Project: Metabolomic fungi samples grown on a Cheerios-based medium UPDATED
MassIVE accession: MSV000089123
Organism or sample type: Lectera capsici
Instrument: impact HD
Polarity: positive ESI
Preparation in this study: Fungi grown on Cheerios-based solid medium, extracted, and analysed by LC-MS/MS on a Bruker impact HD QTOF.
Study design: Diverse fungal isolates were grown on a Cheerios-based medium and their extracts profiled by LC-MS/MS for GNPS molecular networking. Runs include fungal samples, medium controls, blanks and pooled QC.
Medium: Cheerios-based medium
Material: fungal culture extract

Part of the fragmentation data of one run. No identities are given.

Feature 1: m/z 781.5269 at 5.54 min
s [> 40 %]: 781.5290
w [≤ 10 %]: 109.0641, 123.0394, 123.0790, 137.0564, 169.0827, 181.0820, 184.0732, 197.0795, 209.0782, 223.0936, 237.1088, 251.1236, 255.1171, 269.1353, 295.1515, 387.1938, 425.2133

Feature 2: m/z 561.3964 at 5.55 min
s [> 40 %]: 561.3994
m [10–40 %]: 123.0802, 181.0838
w [≤ 10 %]: 99.0417, 109.0609, 111.0806, 131.0694, 137.0522, 139.0765, 179.1069, 193.0837, 195.0982, 197.0790, 251.1279, 263.1302, 309.1294, 313.1621, 559.3976

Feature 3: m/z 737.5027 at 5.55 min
s [> 40 %]: 737.5001
w [≤ 10 %]: 81.0689, 123.0406, 123.0785, 137.0563, 165.0891, 181.0846, 195.0976, 207.0966, 209.0792, 211.0931, 223.0939, 237.1099, 251.1273, 255.1167, 283.1140, 301.1250, 306.2760

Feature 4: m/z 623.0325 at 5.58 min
s [> 40 %]: 540.0066, 623.0314
m [10–40 %]: 393.9701, 455.9881, 475.9907, 477.9890, 558.0167
w [≤ 10 %]: 97.0631, 123.0413, 123.0794, 251.1227, 269.9363, 289.9445, 311.1451, 413.9710, 415.9705, 457.9804, 541.0054

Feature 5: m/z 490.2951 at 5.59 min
s [> 40 %]: 283.2055
m [10–40 %]: 255.2089, 284.2085, 487.3577
w [≤ 10 %]: 97.0643, 107.0480, 109.0642, 123.0407, 123.0807, 131.0826, 133.1017, 159.1149, 169.0841, 185.1311, 191.0689, 209.0779, 488.3608, 490.2934

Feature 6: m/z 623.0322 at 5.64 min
s [> 40 %]: 540.0040, 623.0322
m [10–40 %]: 351.9590, 393.9713, 413.9799, 455.9881, 475.9934, 477.9878, 558.0161
w [≤ 10 %]: 279.1219, 291.9360, 331.9528, 395.9616, 415.9707, 457.9815, 541.0104, 619.4443, 621.3757

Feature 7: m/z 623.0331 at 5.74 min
s [> 40 %]: 540.0063, 620.4450, 623.0311
m [10–40 %]: 331.9543, 393.9715, 413.9771, 455.9862, 475.9943, 477.9877, 558.0135, 619.4388, 621.4460
w [≤ 10 %]: 123.0416, 123.0805, 209.0772, 351.9557, 415.9688, 541.0090

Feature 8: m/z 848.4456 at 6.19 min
s [> 40 %]: 848.4468
m [10–40 %]: 123.0418, 137.0586, 253.1423, 311.1469
w [≤ 10 %]: 195.0981, 197.0800, 207.0972, 237.1093, 253.1044, 255.1222, 295.1549, 329.1582, 351.1805, 367.1739, 381.1877, 455.2245, 459.2218

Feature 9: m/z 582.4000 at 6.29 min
s [> 40 %]: 230.1171, 232.1327, 276.1231, 322.1284
m [10–40 %]: 169.0492, 202.1215, 204.1380, 231.1206, 233.1362, 248.1274, 258.1126, 277.1276, 294.1331, 304.1177
w [≤ 10 %]: 203.1072, 260.1272, 323.1314, 378.1901

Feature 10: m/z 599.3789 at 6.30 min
s [> 40 %]: 230.1166, 232.1330, 276.1222, 304.1172, 322.1284
m [10–40 %]: 123.0410, 169.0495, 204.1386, 233.1364, 258.1121, 260.1304, 277.1276, 278.1384, 294.1334, 323.1326, 331.1559, 378.1926, 548.3190

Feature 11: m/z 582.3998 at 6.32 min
s [> 40 %]: 179.0326, 230.1170, 232.1326, 276.1224, 302.1027
m [10–40 %]: 123.0404, 169.0483, 202.1218, 204.1381, 231.1190, 248.1293, 258.1114, 260.0928, 274.1065, 277.1275, 304.1180, 322.1288, 332.1846

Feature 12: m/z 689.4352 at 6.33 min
s [> 40 %]: 689.4341
w [≤ 10 %]: 123.0396, 137.0557, 177.0866, 181.0823, 183.0603, 209.0762, 251.1218, 253.1029, 255.1179, 311.1459, 325.1596, 329.1552, 353.1686, 385.1872, 387.2034, 633.3722, 634.3743
